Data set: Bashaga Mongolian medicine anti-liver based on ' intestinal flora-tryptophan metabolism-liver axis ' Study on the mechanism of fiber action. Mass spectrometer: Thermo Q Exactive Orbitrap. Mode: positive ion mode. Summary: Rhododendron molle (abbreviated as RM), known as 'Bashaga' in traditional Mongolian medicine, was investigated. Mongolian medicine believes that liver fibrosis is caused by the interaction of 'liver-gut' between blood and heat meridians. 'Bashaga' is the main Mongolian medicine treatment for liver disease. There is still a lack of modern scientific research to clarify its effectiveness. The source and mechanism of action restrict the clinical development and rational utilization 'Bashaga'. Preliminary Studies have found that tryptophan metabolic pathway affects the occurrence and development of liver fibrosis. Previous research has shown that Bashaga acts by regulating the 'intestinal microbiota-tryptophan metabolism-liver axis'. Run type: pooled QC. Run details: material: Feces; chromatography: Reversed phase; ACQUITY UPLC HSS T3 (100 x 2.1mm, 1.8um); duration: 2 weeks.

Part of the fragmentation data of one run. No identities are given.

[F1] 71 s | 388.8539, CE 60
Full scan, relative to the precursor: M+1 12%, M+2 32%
Top, above 70% of base peak | 122.925
High, 30-70% | 60.022	74.096	84.082	219.200	233.996	241.873	375.942

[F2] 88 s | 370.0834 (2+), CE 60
Top, above 70% of base peak | 85.029
High, 30-70% | 69.034	97.029	132.958	174.969	186.969	277.000
Mid, 10-30% | 61.029	81.034	90.948	144.959	198.969	234.991	337.022

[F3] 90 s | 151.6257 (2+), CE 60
Top, above 70% of base peak | 58.066
High, 30-70% | 59.074	151.626
Mid, 10-30% | 84.082
Low, below 10% | 56.050	60.077	60.082	67.055	72.082	74.061	114.128	128.623

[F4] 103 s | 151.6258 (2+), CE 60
Top, above 70% of base peak | 58.066
High, 30-70% | 59.074	92.901	151.626
Mid, 10-30% | 56.943	72.938	84.082	90.948
Low, below 10% | 60.082	74.061	104.964	105.004	114.128	122.974

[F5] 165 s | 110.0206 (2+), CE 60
Top, above 70% of base peak | 87.005
High, 30-70% | 113.964	131.975
Mid, 10-30% | 72.938	90.948	96.010
Low, below 10% | 77.999	86.506	87.506	88.005	97.010	98.513	115.964	116.972

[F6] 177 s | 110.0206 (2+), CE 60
Top, above 70% of base peak | 87.005	113.964
High, 30-70% | 131.974
Mid, 10-30% | 72.938	90.948	96.010
Low, below 10% | 55.935	75.497	78.000	87.507	88.005	97.010	98.513	115.965

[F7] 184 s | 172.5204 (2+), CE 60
Top, above 70% of base peak | 71.930	72.938	148.977
High, 30-70% | 89.941	90.904	107.951	113.964	125.961	130.967	148.039
Mid, 10-30% | 55.935	92.050	131.974	162.055

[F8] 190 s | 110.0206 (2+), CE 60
Top, above 70% of base peak | 87.005	113.964
High, 30-70% | 131.974
Mid, 10-30% | 72.938	96.010
Low, below 10% | 55.935	75.497	77.999	87.507	90.948	92.304	97.010	98.513	114.967

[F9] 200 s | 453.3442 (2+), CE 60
Top, above 70% of base peak | 114.092
Mid, 10-30% | 69.071	79.055	96.081
Low, below 10% | 84.082	97.065	113.108	115.095	209.165	226.191	228.160	322.249	341.243	435.333

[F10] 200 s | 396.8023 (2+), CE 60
Top, above 70% of base peak | 114.092
Mid, 10-30% | 69.071	79.055	96.081
Low, below 10% | 67.055	72.082	113.108	115.095	209.165	226.191	227.175	228.159	322.249	435.332

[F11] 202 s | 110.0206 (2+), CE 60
Top, above 70% of base peak | 87.005	113.964
High, 30-70% | 131.974
Mid, 10-30% | 72.938	90.948	96.010
Low, below 10% | 55.935	77.999	86.507	87.506	92.301	92.307	97.010	98.513

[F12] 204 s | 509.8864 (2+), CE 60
Top, above 70% of base peak | 114.092
High, 30-70% | 96.081
Mid, 10-30% | 79.055	113.108	209.165
Low, below 10% | 97.065	115.095	226.191	227.175	228.160	322.250	341.243	435.335	678.528

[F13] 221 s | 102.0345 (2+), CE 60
Top, above 70% of base peak | 56.966
High, 30-70% | 58.066	61.041
Mid, 10-30% | 60.045	67.511	76.516	79.019	88.024
Low, below 10% | 56.050	58.506	61.049	74.061	74.097	85.521

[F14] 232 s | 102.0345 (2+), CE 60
Top, above 70% of base peak | 56.966
High, 30-70% | 58.066	61.041
Mid, 10-30% | 60.045	67.511	76.516	79.019	88.024
Low, below 10% | 56.050	61.049	74.061	74.097	92.305	97.029

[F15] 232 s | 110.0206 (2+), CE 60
Top, above 70% of base peak | 87.005
High, 30-70% | 113.964	131.974
Mid, 10-30% | 72.938	88.005	96.010	97.010	98.513	115.964
Low, below 10% | 86.506	87.506	90.948	112.967	116.972

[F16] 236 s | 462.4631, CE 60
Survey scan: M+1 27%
Top, above 70% of base peak | 200.237
Mid, 10-30% | 116.144
Low, below 10% | 57.071

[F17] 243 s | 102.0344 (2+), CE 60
Top, above 70% of base peak | 56.966
High, 30-70% | 58.066	61.041
Mid, 10-30% | 60.045	67.511	76.516	79.019	88.024
Low, below 10% | 56.050	58.506	74.061	74.097	85.521	99.532

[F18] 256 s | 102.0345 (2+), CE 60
Top, above 70% of base peak | 56.966
High, 30-70% | 58.066	60.045	61.041
Mid, 10-30% | 61.049	67.511	76.516	79.019	88.024
Low, below 10% | 58.505	74.061	74.097	84.045	85.521

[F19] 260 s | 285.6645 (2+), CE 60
Top, above 70% of base peak | 56.966
High, 30-70% | 67.055	69.071	79.055	81.071	91.055	92.307	93.070	105.070	107.086	109.102	119.085	277.624	328.956

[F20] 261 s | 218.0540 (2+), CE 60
Top, above 70% of base peak | 72.938	107.050
High, 30-70% | 55.935	113.964
Mid, 10-30% | 92.304	94.900	100.666	108.058	131.975	133.066	153.937	176.971	265.014	326.320

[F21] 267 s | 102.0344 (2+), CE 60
Top, above 70% of base peak | 56.966
High, 30-70% | 58.066	60.045	61.041
Mid, 10-30% | 61.049	67.511	76.516	79.019	88.024
Low, below 10% | 56.050	58.506	74.061	74.097	85.029

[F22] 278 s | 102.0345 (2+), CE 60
Top, above 70% of base peak | 56.966
High, 30-70% | 58.066	60.045	61.041
Mid, 10-30% | 67.511	74.097	76.516	79.019	88.024
Low, below 10% | 56.050	57.071	59.061	61.049	74.061

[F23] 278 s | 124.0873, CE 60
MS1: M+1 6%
Top, above 70% of base peak | 124.087
Mid, 10-30% | 60.959	80.050	96.045
Low, below 10% | 90.020

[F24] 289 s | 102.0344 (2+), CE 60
Top, above 70% of base peak | 56.966
High, 30-70% | 58.066	60.045	61.041
Mid, 10-30% | 61.049	67.511	74.097	76.516	79.019	88.024
Low, below 10% | 56.050	58.505	74.061	90.527

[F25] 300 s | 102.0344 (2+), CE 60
Top, above 70% of base peak | 56.966
High, 30-70% | 58.066	60.045	61.041
Mid, 10-30% | 61.049	67.511	74.097	76.516	79.019	88.024
Low, below 10% | 56.050	74.061	85.029	92.307

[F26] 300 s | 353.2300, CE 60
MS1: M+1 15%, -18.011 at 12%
Top, above 70% of base peak | 353.230
Mid, 10-30% | 67.055	79.055	93.070	105.070
Low, below 10% | 55.055	72.938	76.998	93.044	125.035

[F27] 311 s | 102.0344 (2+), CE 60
Top, above 70% of base peak | 56.966
High, 30-70% | 58.066	60.045	61.041
Mid, 10-30% | 61.049	67.511	74.097	76.516	79.019	88.024
Low, below 10% | 56.050	58.506	74.061	99.532

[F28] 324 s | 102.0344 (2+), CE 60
Top, above 70% of base peak | 56.966
High, 30-70% | 58.066	60.045	61.041
Mid, 10-30% | 61.049	67.511	74.061	76.516	79.019	88.024
Low, below 10% | 56.050	57.071	74.097	92.307

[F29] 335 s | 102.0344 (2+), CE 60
Top, above 70% of base peak | 56.966
High, 30-70% | 58.066	60.045	61.041
Mid, 10-30% | 61.049	67.511	74.097	76.516	79.019	88.024
Low, below 10% | 56.050	57.071	58.506	74.061

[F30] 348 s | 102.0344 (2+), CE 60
Top, above 70% of base peak | 56.966	58.066
High, 30-70% | 60.045	61.041
Mid, 10-30% | 61.049	67.511	74.097	76.516	79.019	88.024
Low, below 10% | 56.050	72.082	74.061	85.521

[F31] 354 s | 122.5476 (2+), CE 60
Top, above 70% of base peak | 56.966
High, 30-70% | 79.019	88.024
Mid, 10-30% | 67.511	76.516
Low, below 10% | 58.505	70.013	79.055	90.527	95.050	97.029	99.532	105.070	107.073

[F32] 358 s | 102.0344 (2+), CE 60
Top, above 70% of base peak | 56.966	58.066
High, 30-70% | 60.045	61.041
Mid, 10-30% | 61.049	67.511	74.097	76.516	79.019	88.024
Low, below 10% | 56.050	72.082	74.061	85.521

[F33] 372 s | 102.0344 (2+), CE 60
Top, above 70% of base peak | 56.966	58.066	61.041
High, 30-70% | 60.045
Mid, 10-30% | 61.049	67.511	74.097	76.516	79.019	88.024
Low, below 10% | 56.050	58.506	59.061	74.061

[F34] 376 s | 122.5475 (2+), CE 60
Top, above 70% of base peak | 56.966
High, 30-70% | 79.019	88.024
Mid, 10-30% | 67.511	76.516
Low, below 10% | 58.505	70.013	79.055	90.527	95.050	97.029	99.532	105.070	107.073

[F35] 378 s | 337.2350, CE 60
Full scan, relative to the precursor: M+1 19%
Top, above 70% of base peak | 337.234
Low, below 10% | 51.998	67.055	67.954	75.006	91.055	102.990

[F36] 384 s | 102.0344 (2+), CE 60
Top, above 70% of base peak | 56.966	58.066
High, 30-70% | 60.045	61.041
Mid, 10-30% | 61.049	67.511	74.097	76.516	79.019	88.024
Low, below 10% | 56.050	58.505	74.061	92.303

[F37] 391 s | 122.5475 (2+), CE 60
Top, above 70% of base peak | 56.966
High, 30-70% | 79.019	88.024
Mid, 10-30% | 67.511	76.516
Low, below 10% | 58.505	70.013	79.055	90.527	95.050	97.029	99.532	105.070	107.073

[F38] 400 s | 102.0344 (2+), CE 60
Top, above 70% of base peak | 56.966	58.066
High, 30-70% | 60.045	61.041
Mid, 10-30% | 61.049	67.511	74.097	76.516	79.019	88.024
Low, below 10% | 56.050	72.082	74.061	92.302

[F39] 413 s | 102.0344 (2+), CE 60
Top, above 70% of base peak | 56.966	58.066
High, 30-70% | 60.045	61.041
Mid, 10-30% | 61.049	67.511	74.097	76.516	79.019	88.024
Low, below 10% | 56.050	58.506	74.061	92.305

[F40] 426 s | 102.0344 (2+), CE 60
Top, above 70% of base peak | 56.966	58.066
High, 30-70% | 60.045	61.041
Mid, 10-30% | 61.049	67.511	74.097	76.516	88.024
Low, below 10% | 56.050	72.082	74.061	79.019	92.303

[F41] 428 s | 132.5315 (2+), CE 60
Top, above 70% of base peak | 89.003	98.008	117.960
High, 30-70% | 100.511
Mid, 10-30% | 88.005	97.010	107.013	109.516	115.964	118.968	135.970
Low, below 10% | 59.931	97.512	98.509

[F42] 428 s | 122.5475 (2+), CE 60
Top, above 70% of base peak | 56.966
High, 30-70% | 79.019	88.024
Mid, 10-30% | 67.511	76.516
Low, below 10% | 58.505	70.013	79.055	90.527	95.050	97.029	99.532	105.070	107.074

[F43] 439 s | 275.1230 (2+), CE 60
Top, above 70% of base peak | 67.055	91.055	105.070
High, 30-70% | 55.055	57.071	72.938	79.055	81.070	93.071	180.888
Mid, 10-30% | 117.070	119.086	131.086	133.101

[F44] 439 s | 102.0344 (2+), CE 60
Top, above 70% of base peak | 58.066
High, 30-70% | 56.966	60.045	61.041
Mid, 10-30% | 61.049	67.511	74.061	74.097	76.516	88.024
Low, below 10% | 56.050	57.071	58.505	79.019

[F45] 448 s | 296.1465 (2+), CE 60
Top, above 70% of base peak | 55.055	57.071	69.071	81.071
High, 30-70% | 67.055	83.086	88.077
Mid, 10-30% | 58.066	71.087	91.055	95.086	144.549	184.019	493.998

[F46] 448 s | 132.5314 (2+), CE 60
Top, above 70% of base peak | 89.003	98.008	117.960
High, 30-70% | 100.510
Mid, 10-30% | 88.005	97.010	109.516	115.964	118.968	135.970
Low, below 10% | 59.931	89.504	97.512	107.013

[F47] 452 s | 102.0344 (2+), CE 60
Top, above 70% of base peak | 58.066
High, 30-70% | 56.966	60.045	61.041
Mid, 10-30% | 61.049	67.511	74.097	76.516
Low, below 10% | 56.050	72.082	74.061	79.019	84.082	88.024

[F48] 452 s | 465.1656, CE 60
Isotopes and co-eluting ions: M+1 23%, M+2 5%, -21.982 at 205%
Top, above 70% of base peak | 465.165
Low, below 10% | 79.055	81.071	101.887	125.055	304.749	361.813

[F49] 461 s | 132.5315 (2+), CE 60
Top, above 70% of base peak | 89.003	98.008	117.960
High, 30-70% | 100.511
Mid, 10-30% | 88.005	97.010	109.516	115.965	118.968	135.970
Low, below 10% | 59.931	97.512	98.509	107.013

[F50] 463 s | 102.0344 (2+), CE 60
Top, above 70% of base peak | 58.066
High, 30-70% | 56.966	60.045	61.041
Mid, 10-30% | 61.049	74.097
Low, below 10% | 56.050	67.511	74.061	76.516	79.019	84.082	87.069	88.024

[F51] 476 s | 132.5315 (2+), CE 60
Top, above 70% of base peak | 89.003	98.008	117.960
High, 30-70% | 100.511
Mid, 10-30% | 88.005	97.010	109.516	115.964	118.968	135.970
Low, below 10% | 59.931	90.001	97.512	107.013

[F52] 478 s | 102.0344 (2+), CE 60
Top, above 70% of base peak | 58.066
High, 30-70% | 60.045	61.040
Mid, 10-30% | 56.966	74.097
Low, below 10% | 56.050	61.049	67.511	74.061	76.516	79.019	84.082	87.069	88.024

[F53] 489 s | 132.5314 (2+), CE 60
Top, above 70% of base peak | 89.003	98.008	117.960
High, 30-70% | 100.511
Mid, 10-30% | 88.005	97.010	107.013	109.516	115.965	118.968	135.970
Low, below 10% | 59.931	90.001	97.512

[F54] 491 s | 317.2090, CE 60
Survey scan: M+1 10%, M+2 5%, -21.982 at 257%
Top, above 70% of base peak | 317.208
High, 30-70% | 57.071	81.891	116.974

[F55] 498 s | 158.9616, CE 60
Top, above 70% of base peak | 76.934
High, 30-70% | 94.944	117.960
Mid, 10-30% | 55.935	59.931	72.938	135.970
Low, below 10% | 71.930	90.949	91.055	112.954	117.070	118.968	131.086

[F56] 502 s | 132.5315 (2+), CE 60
Top, above 70% of base peak | 89.003	98.008	117.960
High, 30-70% | 100.511
Mid, 10-30% | 88.005	97.010	109.516	115.965	118.968	135.970
Low, below 10% | 59.931	89.504	97.512	107.013

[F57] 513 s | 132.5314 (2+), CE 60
Top, above 70% of base peak | 89.003	98.008
High, 30-70% | 100.511	117.960
Mid, 10-30% | 88.005	97.010	107.013	109.516	115.965	118.968	135.970
Low, below 10% | 59.931	97.512	98.509

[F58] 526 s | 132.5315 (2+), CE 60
Top, above 70% of base peak | 89.003	98.008
High, 30-70% | 100.511	117.960
Mid, 10-30% | 88.005	97.010	109.516	115.964	118.968	135.970
Low, below 10% | 59.931	97.512	98.509	107.013

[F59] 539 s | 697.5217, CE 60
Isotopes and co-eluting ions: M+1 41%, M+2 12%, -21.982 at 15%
Top, above 70% of base peak | 697.523
Low, below 10% | 70.178	77.503	92.304	105.607	123.727	165.661	297.995	402.805

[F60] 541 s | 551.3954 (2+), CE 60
Top, above 70% of base peak | 89.060
High, 30-70% | 133.086
Mid, 10-30% | 92.302	385.392
Low, below 10% | 146.978	190.999	191.585	199.245	219.257	312.483	334.642	979.308	1079.674

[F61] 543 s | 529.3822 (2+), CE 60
Top, above 70% of base peak | 89.060
High, 30-70% | 133.086
Mid, 10-30% | 87.045	92.305	177.112
Low, below 10% | 77.480	85.102	99.180	102.068	102.783	397.181	520.712	524.692	742.119

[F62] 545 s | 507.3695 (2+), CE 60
Top, above 70% of base peak | 89.060
High, 30-70% | 73.029	133.086
Mid, 10-30% | 71.086	85.102	87.045	92.305	177.112
Low, below 10% | 80.055	117.092	117.591	153.736	302.308	601.364

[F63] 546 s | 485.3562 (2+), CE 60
Top, above 70% of base peak | 89.060
High, 30-70% | 73.029	133.086
Mid, 10-30% | 71.086	85.102	87.045
Low, below 10% | 73.066	80.055	81.070	85.029	92.306	102.068	124.081	177.112

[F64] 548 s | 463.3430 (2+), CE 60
Top, above 70% of base peak | 89.060
High, 30-70% | 73.029	133.086
Mid, 10-30% | 71.086	85.102	87.045	177.113
Low, below 10% | 71.050	73.066	79.055	80.055	92.305	102.068	155.099

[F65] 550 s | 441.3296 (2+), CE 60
Top, above 70% of base peak | 89.060	98.985
High, 30-70% | 71.086	73.029	95.086	133.086	155.011
Mid, 10-30% | 69.071	81.071	91.055	93.070	105.070	107.086	119.086

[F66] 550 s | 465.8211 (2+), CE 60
Top, above 70% of base peak | 89.060
High, 30-70% | 71.086	92.303	133.086	613.345
Mid, 10-30% | 81.071	92.308	95.086	146.061	188.070	525.286	569.309	657.366	701.395

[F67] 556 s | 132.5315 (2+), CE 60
Top, above 70% of base peak | 89.003	98.008	117.960
High, 30-70% | 100.511
Mid, 10-30% | 88.005	97.010	107.013	109.516	115.964	118.968	135.970
Low, below 10% | 59.931	97.512	98.509

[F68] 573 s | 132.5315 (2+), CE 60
Top, above 70% of base peak | 89.003	98.008	117.960
High, 30-70% | 100.511
Mid, 10-30% | 88.005	97.010	109.516	115.965	118.968	135.970
Low, below 10% | 59.931	89.504	98.509	107.013

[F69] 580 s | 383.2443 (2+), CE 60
Top, above 70% of base peak | 67.055	81.071
High, 30-70% | 55.055	79.055	95.086	131.000	140.985
Mid, 10-30% | 69.071	91.055	93.070	116.985	143.000	157.016	166.985

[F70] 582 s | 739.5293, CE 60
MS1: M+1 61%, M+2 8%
Top, above 70% of base peak | 739.532
High, 30-70% | 56.985	348.329	389.469	628.101

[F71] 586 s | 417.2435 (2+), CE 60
Top, above 70% of base peak | 59.050	146.097
High, 30-70% | 87.045	180.128
Mid, 10-30% | 81.071	91.055	92.307	106.066	118.066	203.131	204.139	232.151	319.217	423.265

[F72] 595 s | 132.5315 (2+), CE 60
Top, above 70% of base peak | 89.003	98.008	117.960
High, 30-70% | 100.511
Mid, 10-30% | 88.005	97.010	107.013	109.516	115.965	118.968	135.970
Low, below 10% | 90.001	97.512	98.509

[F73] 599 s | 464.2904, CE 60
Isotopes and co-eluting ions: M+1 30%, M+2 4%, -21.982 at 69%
Top, above 70% of base peak | 315.229	464.291
Low, below 10% | 55.055	57.071	91.055

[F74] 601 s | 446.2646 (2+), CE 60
Top, above 70% of base peak | 146.097
High, 30-70% | 87.045	180.128	319.217
Mid, 10-30% | 92.304	118.065	130.066	144.081	145.089	180.629	203.130	204.139	232.151
Low, below 10% | 232.654

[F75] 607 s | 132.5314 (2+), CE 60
Top, above 70% of base peak | 89.003	98.008	117.960
High, 30-70% | 100.511
Mid, 10-30% | 88.005	97.010	107.013	109.516	115.964	118.968	135.970
Low, below 10% | 59.931	97.512	98.509

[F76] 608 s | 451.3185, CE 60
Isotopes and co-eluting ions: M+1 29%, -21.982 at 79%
Top, above 70% of base peak | 451.320
Low, below 10% | 106.129	130.028	145.067	280.146

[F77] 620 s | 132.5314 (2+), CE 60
Top, above 70% of base peak | 89.003	98.008	117.960
High, 30-70% | 100.511
Mid, 10-30% | 88.005	97.010	107.013	109.516	115.965	118.968	135.970
Low, below 10% | 59.931	97.512	98.508

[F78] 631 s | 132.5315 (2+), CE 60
Top, above 70% of base peak | 89.003	98.008	117.960
Mid, 10-30% | 88.005	97.010	100.511	107.013	109.516	115.964	118.968	135.970
Low, below 10% | 59.931	97.512	98.509

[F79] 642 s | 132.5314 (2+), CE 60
Top, above 70% of base peak | 89.003	98.008	117.960
Mid, 10-30% | 88.005	97.010	100.511	107.013	109.516	115.964	118.968	135.970
Low, below 10% | 97.512	98.509	99.007

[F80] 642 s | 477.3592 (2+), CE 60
Top, above 70% of base peak | 89.060
High, 30-70% | 73.029	133.086
Mid, 10-30% | 71.086	85.102	87.045	177.112
Low, below 10% | 69.071	73.066	92.307	97.102	117.091	131.070	629.207

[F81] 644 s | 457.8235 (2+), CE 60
Top, above 70% of base peak | 89.060
High, 30-70% | 71.086	613.341
Mid, 10-30% | 67.055	69.071	81.071	85.102	133.086	481.264	525.288	569.316	657.363	721.508	897.606

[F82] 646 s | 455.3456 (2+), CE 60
Top, above 70% of base peak | 89.060
High, 30-70% | 133.086
Mid, 10-30% | 71.086	73.029	81.070	85.102	87.045	177.112	455.346
Low, below 10% | 67.055	73.065	92.302	92.308	119.086

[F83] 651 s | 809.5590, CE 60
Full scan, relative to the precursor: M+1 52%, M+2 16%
Top, above 70% of base peak | 809.559
Low, below 10% | 173.159	286.792	573.760

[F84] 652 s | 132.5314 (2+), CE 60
Top, above 70% of base peak | 89.003	98.008
High, 30-70% | 100.511	117.960
Mid, 10-30% | 88.005	97.010	107.013	109.516	115.964	118.968	135.970
Low, below 10% | 90.001	97.512	98.509

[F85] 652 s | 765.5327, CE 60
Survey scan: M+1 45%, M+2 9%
Top, above 70% of base peak | 765.533
Low, below 10% | 70.936	85.060	166.155

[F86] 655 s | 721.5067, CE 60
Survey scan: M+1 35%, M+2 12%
Top, above 70% of base peak | 721.506
Low, below 10% | 59.050	189.047	238.239	501.606

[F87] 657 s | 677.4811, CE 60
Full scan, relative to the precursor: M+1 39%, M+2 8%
Top, above 70% of base peak | 677.480
Low, below 10% | 64.954	222.210	279.960	659.130

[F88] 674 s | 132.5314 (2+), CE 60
Top, above 70% of base peak | 89.003	98.008	117.960
High, 30-70% | 100.511
Mid, 10-30% | 88.005	97.010	109.516	115.964	118.968	135.970
Low, below 10% | 59.931	97.512	98.509	107.013

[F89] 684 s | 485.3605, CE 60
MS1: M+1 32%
Top, above 70% of base peak | 485.361
Low, below 10% | 53.929	62.669	92.306	165.301	203.545	273.931

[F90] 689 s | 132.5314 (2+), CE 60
Top, above 70% of base peak | 89.003	98.008	117.960
High, 30-70% | 100.510
Mid, 10-30% | 88.005	97.010	109.516	115.964	118.968	135.970
Low, below 10% | 59.931	97.512	107.013	112.018

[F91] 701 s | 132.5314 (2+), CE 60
Top, above 70% of base peak | 89.003	98.008	117.960
High, 30-70% | 100.511
Mid, 10-30% | 88.005	97.010	109.516	115.965	118.968	135.970
Low, below 10% | 59.931	88.507	98.509	107.013
